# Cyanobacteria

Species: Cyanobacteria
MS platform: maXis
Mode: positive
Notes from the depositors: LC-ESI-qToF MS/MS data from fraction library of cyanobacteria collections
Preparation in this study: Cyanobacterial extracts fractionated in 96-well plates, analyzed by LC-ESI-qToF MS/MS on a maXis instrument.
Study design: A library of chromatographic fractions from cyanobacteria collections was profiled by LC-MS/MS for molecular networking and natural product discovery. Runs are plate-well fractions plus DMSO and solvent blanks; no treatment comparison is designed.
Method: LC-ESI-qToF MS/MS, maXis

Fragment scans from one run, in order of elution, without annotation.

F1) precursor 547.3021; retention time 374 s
strong (>30%): 84.920 174.008 205.123 205.147 232.101 247.203 250.149 303.152 359.178 529.349

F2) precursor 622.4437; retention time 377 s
strong (>30%): 163.103 216.139 266.114 291.178 355.160 356.166 383.185 524.315 581.354 619.926

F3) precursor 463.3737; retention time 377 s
strong (>30%): 377.197 461.286
medium (5-30%): 75.907 142.090 180.101 184.944 214.117 227.909 338.165 404.890

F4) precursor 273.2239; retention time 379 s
strong (>30%): 136.105 162.973 181.150 205.084 213.128 222.108 231.133 252.211 262.154 271.167

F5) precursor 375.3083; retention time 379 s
strong (>30%): 131.015 289.146 295.159 307.156
medium (5-30%): 193.097 207.098 238.082 274.094 290.147 357.747

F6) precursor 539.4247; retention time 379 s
strong (>30%): 289.146 307.156
medium (5-30%): 287.133 290.149 293.148 305.142 308.158 325.167
weak (<5%): 274.176 288.143

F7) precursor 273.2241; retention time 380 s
strong (>30%): 65.018 67.922 85.996 110.104 114.897 147.064 202.136 211.118 252.205 271.165

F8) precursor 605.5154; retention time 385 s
strong (>30%): 243.133 285.731 295.163 296.165 307.155 331.225 337.179 403.173 482.270 603.323

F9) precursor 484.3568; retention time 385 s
strong (>30%): 97.062 127.038 203.173 257.097 258.951 307.158 360.212 423.947 482.281 482.319

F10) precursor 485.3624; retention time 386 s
strong (>30%): 173.096 180.059 208.174 219.173 229.130 256.112 400.166 402.662 482.329 483.294

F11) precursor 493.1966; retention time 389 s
strong (>30%): 147.077 295.061 351.164 375.123 387.195 398.695 443.166 490.818 491.110 491.307

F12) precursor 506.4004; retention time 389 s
strong (>30%): 142.088 181.151 186.145 208.002 245.101 317.063 378.677 446.024 490.324 503.303

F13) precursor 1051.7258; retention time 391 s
strong (>30%): 536.273 538.273
medium (5-30%): 341.225 481.292 500.298 537.278 538.338 539.271 579.044 846.590

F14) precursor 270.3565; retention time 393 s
strong (>30%): 97.099 100.909 101.057 158.955 166.862 215.966 217.135 237.155 238.220 260.149

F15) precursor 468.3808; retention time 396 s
strong (>30%): 263.228 269.148 283.207 285.085 311.142 358.127 368.170 371.044 408.060 466.533

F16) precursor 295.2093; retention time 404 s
strong (>30%): 158.965 160.134 208.114 216.184 218.131 232.924 243.213 286.158 293.150 293.242

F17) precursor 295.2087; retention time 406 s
strong (>30%): 160.132 177.021 222.093 231.138 247.162 248.133 266.210 282.912 293.148 293.241

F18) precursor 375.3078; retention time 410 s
strong (>30%): 189.130 195.129 247.159 294.148 307.155 333.224 341.162 373.187 373.231 373.351

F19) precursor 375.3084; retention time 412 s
strong (>30%): 129.070 274.067 287.104 289.145 299.201 307.154 315.162 337.269 341.684 373.116

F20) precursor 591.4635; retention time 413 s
strong (>30%): 315.162
medium (5-30%): 181.157 242.252 316.165 317.163 321.175 333.171 334.172 454.083 457.150

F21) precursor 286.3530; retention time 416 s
strong (>30%): 173.137 223.049 229.127 284.290 284.330
medium (5-30%): 141.164 162.052 184.976 247.130 260.115

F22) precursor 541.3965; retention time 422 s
strong (>30%): 373.197
medium (5-30%): 345.168 345.203 346.204 372.217 374.200 375.197 467.242 498.481 539.326

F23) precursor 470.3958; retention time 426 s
strong (>30%): 145.104 185.047 187.107 237.128 273.054 285.045 385.383 427.277 465.109 468.305

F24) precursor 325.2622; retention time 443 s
strong (>30%): 187.074 191.029 233.103 279.135 285.275 291.051 301.896 305.166 316.680 317.137

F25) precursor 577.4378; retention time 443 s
strong (>30%): 93.074 115.058 159.078 197.125 205.164 211.107 215.096 255.052 327.001 575.415

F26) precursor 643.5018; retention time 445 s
strong (>30%): 341.175
medium (5-30%): 96.956 98.906 175.110 185.133 342.180 343.168 359.191 566.251 640.304

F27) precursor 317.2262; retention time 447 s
strong (>30%): 110.973 143.002 157.866 159.092 160.992 168.094 172.199 279.229 289.234 303.163

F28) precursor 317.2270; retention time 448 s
strong (>30%): 147.115 149.096 153.018 199.079 205.047 209.091 226.125 279.236 280.237 290.213

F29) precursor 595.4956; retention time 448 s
strong (>30%): 317.177 335.188
medium (5-30%): 318.182 336.190
weak (<5%): 112.084 225.093 319.179 321.175 337.196 593.348

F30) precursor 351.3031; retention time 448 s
strong (>30%): 182.971 191.018 201.953 215.128 293.088 306.182 317.177 318.187 335.206 349.174

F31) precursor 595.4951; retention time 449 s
strong (>30%): 317.177 335.189
medium (5-30%): 318.181 336.193
weak (<5%): 114.939 301.198 302.209 319.184 321.164 337.195

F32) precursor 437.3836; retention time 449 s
strong (>30%): 317.177 335.188
medium (5-30%): 195.134 271.091 279.230 280.237 318.186 324.194 336.190 339.190

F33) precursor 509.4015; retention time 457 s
strong (>30%): 181.160 182.110 187.107 297.208 317.193 317.328 329.170 410.056 472.170 489.108

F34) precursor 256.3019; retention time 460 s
strong (>30%): 94.070 116.107 136.179 168.087 178.997 179.968 187.001 191.899 207.073 240.092

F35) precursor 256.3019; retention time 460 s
strong (>30%): 126.015 159.991 166.979 167.038 173.161 184.979 217.077 221.922 223.100 233.127

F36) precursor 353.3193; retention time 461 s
strong (>30%): 196.090 216.055 220.052 221.898 227.963 278.242 295.157 300.773 307.308 311.168

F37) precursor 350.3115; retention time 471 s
strong (>30%): 100.079 112.985 135.001 223.051 224.129 239.237 241.146 295.188 308.158 313.270

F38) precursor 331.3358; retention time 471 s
strong (>30%): 239.236 313.272
medium (5-30%): 109.100 123.114 137.131 142.130 240.238 255.096 257.245 314.275

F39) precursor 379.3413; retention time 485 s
strong (>30%): 175.149 211.124 242.032 243.231 243.946 277.159 282.928 296.700 376.310 377.208

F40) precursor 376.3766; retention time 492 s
strong (>30%): 145.099 160.099 226.954 288.090 288.959 307.202 316.920 327.137 327.692 338.201

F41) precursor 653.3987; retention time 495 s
strong (>30%): 504.272 536.246 547.266 548.279 575.270 629.256 635.305 650.426 650.906 651.064

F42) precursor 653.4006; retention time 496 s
strong (>30%): 488.227 489.238 503.255 548.273 549.251 575.271 576.272 603.270 635.290 636.300

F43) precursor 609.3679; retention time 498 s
strong (>30%): 476.218 485.233 515.239 531.233 549.249 550.255 551.258 559.229 591.261 592.264

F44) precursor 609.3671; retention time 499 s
strong (>30%): 485.227 486.237 515.241 531.233 532.242 550.250 551.257 559.231 591.255 592.262

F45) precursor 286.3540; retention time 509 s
strong (>30%): 111.119 152.958 184.940 207.135 223.908 237.796 268.191 284.201 284.295 284.326

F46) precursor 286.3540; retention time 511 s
strong (>30%): 284.295
medium (5-30%): 200.988 209.081 210.116 220.933 247.029 247.169 248.125 268.308 271.142

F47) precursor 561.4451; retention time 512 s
strong (>30%): 160.089 223.046 263.156 288.921 313.180 424.894 512.185 559.413
medium (5-30%): 193.969 559.514

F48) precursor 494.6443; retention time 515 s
strong (>30%): 226.953 254.146 288.919 305.165 319.184 424.891
medium (5-30%): 323.862 326.040 350.890 351.181

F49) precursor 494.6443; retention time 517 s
strong (>30%): 226.952 242.295 246.122 288.920 292.923 294.946 362.920 419.232 451.674 491.315

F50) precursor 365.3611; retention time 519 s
strong (>30%): 158.964 226.949 299.191 335.124 337.204 363.230
medium (5-30%): 222.044 317.237 325.090 363.291

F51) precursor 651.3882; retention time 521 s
strong (>30%): 487.213 563.253 573.245 574.249 601.242 602.255 633.266 634.277 635.278 649.371

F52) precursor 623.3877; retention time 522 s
strong (>30%): 352.897 515.242 531.235 533.270
medium (5-30%): 278.137 417.221 476.216 477.226 550.250 577.148

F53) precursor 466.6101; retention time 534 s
strong (>30%): 135.047 276.886 315.156 335.383 340.006 361.851 385.306 399.295 438.199 446.444

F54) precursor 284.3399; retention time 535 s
strong (>30%): 101.028 158.155 202.001 214.182 221.842 231.142 265.258 268.300 270.024 282.278

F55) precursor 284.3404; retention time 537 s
strong (>30%): 124.093 146.063 153.122 198.814 203.909 227.210 242.135 242.240 278.178 282.273

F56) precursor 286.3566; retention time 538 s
strong (>30%): 220.932 284.292
medium (5-30%): 105.070 121.101 140.954 175.008 196.249 228.225 252.972 273.116

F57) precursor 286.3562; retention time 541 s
strong (>30%): 99.119 220.932 267.840 269.717 276.998 284.292
medium (5-30%): 145.002 187.086 215.074 271.176

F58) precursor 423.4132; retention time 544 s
strong (>30%): 130.968 195.122 224.089 240.917 244.162 272.066 288.918 301.185 345.012 413.255

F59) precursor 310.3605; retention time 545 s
strong (>30%): 170.157 198.184 275.270 293.282
medium (5-30%): 121.098 123.120 135.115 149.129 163.146 254.245

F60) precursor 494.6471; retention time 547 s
strong (>30%): 226.948 242.286 288.921 362.928 371.400 381.294 387.903 424.898
medium (5-30%): 241.139 383.312

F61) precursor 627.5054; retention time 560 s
strong (>30%): 149.872 159.082 183.109 220.930 226.954 338.203 408.498 429.233 624.294 625.296

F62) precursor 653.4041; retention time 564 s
strong (>30%): 503.245 523.313 549.287 566.288 609.308 610.311 611.304 651.284
medium (5-30%): 306.186 607.323

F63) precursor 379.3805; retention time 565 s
strong (>30%): 95.085 160.128 163.088 242.914 271.249 321.879 332.815 348.265 353.244 376.809

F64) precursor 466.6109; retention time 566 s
strong (>30%): 242.284
medium (5-30%): 159.092 194.972 226.942 353.274 424.279 456.823 457.274 458.087 464.259

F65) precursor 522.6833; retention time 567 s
strong (>30%): 185.891 252.885 350.896 388.844 410.347 473.850 482.782 485.229 506.523 520.573

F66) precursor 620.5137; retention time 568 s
strong (>30%): 173.091 226.949 265.134 266.884 408.248 419.272 514.373 617.438 617.935 618.430

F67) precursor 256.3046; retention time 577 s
strong (>30%): 123.113 131.002 144.813 158.087 177.110 185.885 195.142 219.171 230.879 253.739

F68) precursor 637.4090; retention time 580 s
strong (>30%): 559.268 619.290
medium (5-30%): 459.214 473.232 549.281 560.271 587.264 588.266 620.292 621.297

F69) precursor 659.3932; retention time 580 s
strong (>30%): 252.872 538.226 572.231 583.256 599.263 600.260 609.237 627.254 628.254 641.264

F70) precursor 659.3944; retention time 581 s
strong (>30%): 537.222 538.226 599.259 600.257 627.249 628.264 641.271 642.266
medium (5-30%): 522.201 601.258

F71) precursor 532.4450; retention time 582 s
strong (>30%): 158.964 175.133 226.949 303.228 319.796 395.737 496.275 508.340 521.362 530.524

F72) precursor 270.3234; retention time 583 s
strong (>30%): 96.086 112.104 126.098 134.933 154.135 160.980 190.987 194.125 210.887 230.243

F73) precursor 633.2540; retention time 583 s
strong (>30%): 559.268 619.290
medium (5-30%): 226.950 473.229 485.223 503.245 531.233 560.272 578.287 587.264

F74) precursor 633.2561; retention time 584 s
strong (>30%): 559.263 619.283
medium (5-30%): 226.948 362.922 430.909 459.215 473.232 499.207 549.287 587.260

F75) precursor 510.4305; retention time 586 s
strong (>30%): 508.551
medium (5-30%): 158.958 201.859 256.257 306.896 411.296 453.776 507.174 508.272 508.901

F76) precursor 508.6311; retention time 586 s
strong (>30%): 130.944 256.296 284.298 288.887 308.893 372.809 373.219 384.292 499.362 500.704

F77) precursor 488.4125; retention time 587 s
strong (>30%): 168.097 177.112 226.950 246.027 288.925 354.887 378.847 442.804 486.353 486.505

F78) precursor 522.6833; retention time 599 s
strong (>30%): 279.102 320.866 371.182 388.856 438.836 509.999 519.382 520.580
medium (5-30%): 140.959 421.998

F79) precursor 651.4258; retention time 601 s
strong (>30%): 559.268 560.275
medium (5-30%): 226.953 485.240 579.305 582.922 587.264 588.272 633.307 634.309

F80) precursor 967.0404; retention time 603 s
strong (>30%): 494.564
medium (5-30%): 158.959 226.950 354.903 389.162 494.777 495.305 495.566 496.571 708.238

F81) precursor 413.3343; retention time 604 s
strong (>30%): 301.133 410.466 411.472
medium (5-30%): 226.957 235.122 272.255 285.807 304.268 388.376 409.696

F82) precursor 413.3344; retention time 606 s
strong (>30%): 410.471
medium (5-30%): 109.101 189.015 231.168 238.121 301.139 366.345 395.362 411.313 411.476

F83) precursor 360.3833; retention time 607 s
strong (>30%): 143.999 152.049 158.963 226.948 241.153 358.152
medium (5-30%): 221.053 265.139 293.148 338.340

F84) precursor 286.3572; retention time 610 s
strong (>30%): 284.293
weak (<5%): 81.875 91.055 141.188 182.226 188.225 219.990 220.925 243.887 256.261

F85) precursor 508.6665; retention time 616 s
strong (>30%): 226.948 306.892 323.913 427.024 451.798 453.786 471.786 483.592 493.556 506.571

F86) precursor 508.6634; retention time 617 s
strong (>30%): 158.959 175.954 226.949 232.138 246.768 306.881 371.994 441.285 505.304 506.566

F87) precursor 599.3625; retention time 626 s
strong (>30%): 158.964 214.148 216.921 226.951 261.113 263.123 294.931 430.907 566.895 571.239

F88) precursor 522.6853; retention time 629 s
strong (>30%): 226.950 270.312 320.863 520.578
medium (5-30%): 182.886 320.917 322.881 383.274 388.853 489.311

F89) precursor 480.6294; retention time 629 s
strong (>30%): 175.948 226.954 254.277 270.140 342.014 347.012 351.207 370.061 469.791 478.524

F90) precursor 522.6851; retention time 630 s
strong (>30%): 158.960 183.008 252.873 270.313 320.861 388.850 420.884 437.009 456.844 520.573

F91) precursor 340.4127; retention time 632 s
strong (>30%): 111.118 125.133 139.105 151.150 256.255 283.283 300.279 303.306 338.300 338.339

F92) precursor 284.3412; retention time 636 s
strong (>30%): 54.055 79.947 184.890 217.905 240.974 241.157 243.884 257.250 265.247 282.279

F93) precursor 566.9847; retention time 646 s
strong (>30%): 226.952 294.938 362.927 430.914
medium (5-30%): 158.965 227.950 363.931 467.529 522.568 564.604

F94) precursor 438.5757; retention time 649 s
strong (>30%): 186.219 214.252 229.135 235.133 325.131 395.301 397.318 408.282 424.473 432.531

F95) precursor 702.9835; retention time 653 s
strong (>30%): 158.963 226.951 430.910
medium (5-30%): 70.956 294.934 362.925 498.899 566.878 631.505 701.405

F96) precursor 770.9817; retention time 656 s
strong (>30%): 226.953 362.926 430.917 498.902
medium (5-30%): 158.964 228.952 431.931 566.889 634.877 694.798

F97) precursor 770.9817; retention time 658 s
strong (>30%): 158.963 226.953 430.916 498.901 634.876
medium (5-30%): 227.962 362.931 566.883 567.901 702.864

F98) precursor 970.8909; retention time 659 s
strong (>30%): 158.967 226.951 351.110 362.926 495.576 498.907 838.845 913.689 915.676 968.731

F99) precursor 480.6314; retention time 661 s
strong (>30%): 227.244 256.259 256.289 258.262 271.309 364.074 373.210 413.292 450.859 478.513

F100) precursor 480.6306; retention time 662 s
strong (>30%): 242.292 269.261 280.306 370.333 380.086 402.336 417.425 425.248 478.193 478.859

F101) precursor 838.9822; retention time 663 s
strong (>30%): 158.966 226.952 634.876 702.859
medium (5-30%): 294.935 362.922 430.912 498.913 566.889 703.887

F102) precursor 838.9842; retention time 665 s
strong (>30%): 226.949 566.887 702.865
medium (5-30%): 227.952 362.925 430.915 498.901 567.898 634.883 770.842

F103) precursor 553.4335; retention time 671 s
strong (>30%): 497.278 498.280
medium (5-30%): 352.895 401.040 441.217 442.215 499.287 550.629 551.354 551.561

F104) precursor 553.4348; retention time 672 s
strong (>30%): 497.281 498.281
medium (5-30%): 216.923 464.528 499.293 516.302 534.573 550.630 551.046 551.628

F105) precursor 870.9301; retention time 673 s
strong (>30%): 226.950
medium (5-30%): 388.852 430.907 566.661 566.887 702.859 740.114 763.532 799.868 867.596

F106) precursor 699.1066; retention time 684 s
strong (>30%): 226.950 362.932 430.912
medium (5-30%): 158.964 200.950 362.975 401.229 498.905 566.889 634.869

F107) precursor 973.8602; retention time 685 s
strong (>30%): 226.949 351.107 970.737 971.726
medium (5-30%): 362.929 430.918 702.851 838.838 913.674 914.685

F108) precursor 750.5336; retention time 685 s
strong (>30%): 709.381 710.384 711.380
medium (5-30%): 226.954 693.346 695.351 712.382 713.378
weak (<5%): 158.960 653.319

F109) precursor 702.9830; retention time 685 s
strong (>30%): 158.965 226.949 362.922 430.915 498.902 566.890
medium (5-30%): 345.161 361.143 432.920 699.990

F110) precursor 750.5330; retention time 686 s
strong (>30%): 709.380 710.383 711.380
medium (5-30%): 693.350 712.381 713.386
weak (<5%): 318.865 653.322 711.476 746.850

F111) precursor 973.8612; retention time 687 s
strong (>30%): 226.951 351.104 430.917 702.868 913.667 970.725 971.733
medium (5-30%): 362.922 838.832 914.682

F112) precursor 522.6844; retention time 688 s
strong (>30%): 270.239 520.432
medium (5-30%): 242.213 270.276 270.311 298.271 299.275 520.581
weak (<5%): 255.245 271.318

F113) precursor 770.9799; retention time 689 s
strong (>30%): 226.950 362.926 430.912 498.900 566.889
medium (5-30%): 158.963 417.012 473.070 634.878 702.861

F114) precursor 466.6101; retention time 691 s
strong (>30%): 159.003 199.011 227.000 229.017 352.887 355.878 442.384 464.378

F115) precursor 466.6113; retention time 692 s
strong (>30%): 297.770 352.977 384.354 385.358 393.410 397.182 427.491 437.488 464.409 464.745

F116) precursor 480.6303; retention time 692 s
strong (>30%): 108.016 313.094 347.418 368.107 391.395 430.996 435.234 439.368 477.719 478.762

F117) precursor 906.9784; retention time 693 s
strong (>30%): 159.036 227.060 363.103 567.164 771.209
medium (5-30%): 431.127 499.137 635.182 703.191 905.011

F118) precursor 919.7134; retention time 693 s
strong (>30%): 227.063 244.066 363.101 477.492 507.520 518.480 563.534 578.567 579.575 622.583
